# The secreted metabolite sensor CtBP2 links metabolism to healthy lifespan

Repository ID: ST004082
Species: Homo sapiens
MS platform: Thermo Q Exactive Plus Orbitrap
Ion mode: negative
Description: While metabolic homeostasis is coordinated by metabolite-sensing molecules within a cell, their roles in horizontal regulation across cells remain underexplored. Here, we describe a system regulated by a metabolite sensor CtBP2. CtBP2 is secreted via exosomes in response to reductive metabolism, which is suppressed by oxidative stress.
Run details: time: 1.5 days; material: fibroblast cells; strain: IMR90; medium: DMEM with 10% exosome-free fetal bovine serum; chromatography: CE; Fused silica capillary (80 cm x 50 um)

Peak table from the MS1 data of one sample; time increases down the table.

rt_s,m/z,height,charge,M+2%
488,98.974,6.7e3,-,-
488,409.145,4.8e3,-,-
488,512.822,2.2e4,-,-
489,217.083,2.3e4,1,-
489,76.970,1.5e4,-,-
489,254.913,6.4e3,-,-
489,339.200,6.0e3,-,-
490,96.968,6.0e3,-,-
490,334.879,1.7e4,-,-
490,432.856,9.0e3,-,-
490,352.890,5.7e3,-,-
492,362.050,6.3e4,1,-
492,174.947,3.7e4,-,-
492,610.799,2.8e4,-,-
492,460.027,1.3e4,1,-
492,158.925,1.1e4,-,-
492,180.522,8.4e3,-,-
492,558.004,6.8e3,-,-
492,129.056,6.6e3,-,-
492,302.099,4.9e3,-,-
492,655.981,4.9e3,-,-
492,231.098,1.5e4,1,-
492,209.990,1.1e4,-,-
492,416.142,6.0e3,-,-
492,423.065,5.5e3,2,-
493,586.854,1.8e4,-,-
493,98.974,8.0e3,-,-
494,176.936,3.5e4,-,-
494,259.130,1.4e4,1,-
494,135.045,1.2e4,-,-
494,216.928,9.5e3,-,-
494,300.049,2.1e4,1,-
495,132.030,9.7e4,-,-
495,108.996,3.3e4,-,-
495,230.997,2.2e4,1,-
495,398.026,5.9e3,-,-
495,852.019,5.6e3,-,-
495,608.835,4.7e3,-,-
495,117.056,1.8e4,1,-
496,135.045,5.1e4,1,-
